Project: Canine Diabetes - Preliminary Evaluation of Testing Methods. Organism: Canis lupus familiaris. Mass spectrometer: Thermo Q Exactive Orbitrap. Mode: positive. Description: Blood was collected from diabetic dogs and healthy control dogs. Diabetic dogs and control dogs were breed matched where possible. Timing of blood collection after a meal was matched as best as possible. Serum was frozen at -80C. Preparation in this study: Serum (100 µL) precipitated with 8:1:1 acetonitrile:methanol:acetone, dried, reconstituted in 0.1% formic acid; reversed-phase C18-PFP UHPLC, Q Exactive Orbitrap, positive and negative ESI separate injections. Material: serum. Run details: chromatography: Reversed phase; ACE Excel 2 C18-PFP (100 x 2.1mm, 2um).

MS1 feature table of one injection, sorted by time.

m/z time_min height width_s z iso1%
230.0954 1.08 3.1e5 2 - -
292.1498 1.08 2.5e5 1 - -
209.1028 1.08 1.7e5 1 - -
197.0528 1.09 4.8e5 2 - -
130.0078 1.09 2.8e5 18 - -
100.0756 1.09 2.5e5 27 - -
87.0441 1.10 6.1e5 31 - -
235.1646 1.10 7.8e5 2 - -
245.1602 1.10 5.1e5 2 - -
202.0382 1.10 1.1e6 3 - -
390.1893 1.10 7.2e5 2 1 14
319.1169 1.10 6.2e5 2 - -
162.0500 1.10 5.6e5 3 - -
259.1643 1.10 3.9e5 2 - -
273.1110 1.10 3.3e5 2 - -
406.1610 1.10 2.2e5 2 - -
148.0961 1.11 9.2e5 2 - -
218.0104 1.11 4.5e5 3 - -
220.0488 1.11 2.3e5 2 - -
73.0778 1.11 2.9e5 2 - -
175.1187 1.11 2.6e5 1 - -
162.0752 1.11 2.0e5 2 - -
147.0758 1.11 1.9e5 3 - -
101.0597 1.11 1.0e6 90 - -
231.0969 1.12 9.2e5 2 1 7
239.0995 1.12 6.1e5 1 - -
321.1144 1.12 5.4e5 2 - -
153.1271 1.12 1.8e5 63 - -
81.5206 1.12 9.4e5 12 - -
255.0965 1.12 3.3e5 2 - -
118.5255 1.12 2.8e5 2 - -
109.5207 1.12 3.8e5 2 - -
247.0783 1.12 2.0e5 1 - -
121.0276 1.12 1.8e5 1 - -
205.0016 1.13 2.8e5 2 - -
182.0782 1.13 7.5e5 2 - -
102.0548 1.13 9.4e5 2 1 6
110.0086 1.13 1.7e5 2 - -
126.0662 1.14 5.2e5 2 - -
288.1296 1.14 1.7e5 2 - -
129.1019 1.14 9.1e5 2 1 5
120.0235 1.14 3.4e5 19 - -
206.0840 1.14 2.3e5 2 - -
114.0913 1.14 2.1e5 81 - -
74.0965 1.14 1.7e5 4 - -
127.1117 1.14 2.8e5 79 - -
128.0817 1.15 4.1e5 2 - -
128.0192 1.15 3.5e5 3 1 12
104.0706 1.15 1.1e6 2 1 5
242.1128 1.15 1.8e5 2 - -
176.1026 1.15 1.0e6 2 1 7
126.0521 1.15 4.0e5 2 - -
124.5258 1.16 3.9e5 2 - -
133.0494 1.16 1.0e6 2 1 5
140.0233 1.16 2.9e5 1 - -
179.0125 1.16 1.9e5 6 - -
88.0393 1.16 8.5e5 2 - -
128.0704 1.16 5.9e5 5 1 9
194.0478 1.16 3.8e5 2 - -
168.0863 1.16 3.8e5 1 - -
119.5194 1.16 3.6e5 4 - -
173.0917 1.16 3.3e5 2 - -
223.1435 1.16 2.5e5 2 - -
149.0282 1.16 2.3e5 1 - -
201.0065 1.16 2.3e5 4 - -
142.0860 1.16 2.2e5 3 - -
141.0545 1.16 1.7e5 64 - -
74.0235 1.17 7.7e5 2 - -
140.0317 1.17 7.6e5 2 - -
146.9962 1.17 6.1e5 5 - -
219.1334 1.17 5.6e5 2 - -
165.0067 1.17 5.2e5 5 - -
155.0280 1.17 5.1e5 4 - -
76.0393 1.17 4.7e5 2 - -
100.0392 1.17 4.2e5 6 - -
219.0171 1.17 4.0e5 4 - -
203.1133 1.17 3.9e5 2 - -
265.0224 1.17 3.8e5 4 - -
190.9632 1.17 3.7e5 4 - -
85.5097 1.17 3.5e5 4 - -
188.0912 1.17 3.0e5 1 - -
131.0272 1.17 2.8e5 4 - -
205.1179 1.17 2.6e5 3 - -
159.0135 1.17 2.3e5 5 - -
92.0257 1.17 1.9e5 5 - -
128.5246 1.17 1.8e5 4 - -
152.0016 1.17 8.2e5 5 - -
139.5308 1.17 7.9e5 4 - -
170.0783 1.17 7.5e5 2 - -
110.0123 1.17 6.8e5 4 - -
128.9859 1.17 5.1e5 5 - -
187.1073 1.17 3.0e5 3 - -
110.9752 1.17 2.7e5 5 - -
237.0276 1.17 2.5e5 4 - -
104.0221 1.17 2.5e5 5 - -
171.0241 1.17 2.0e5 5 - -
170.0121 1.17 1.3e6 5 - -
225.0344 1.17 3.2e5 4 - -
251.0334 1.17 2.0e5 4 - -
115.5301 1.18 6.8e5 5 - -
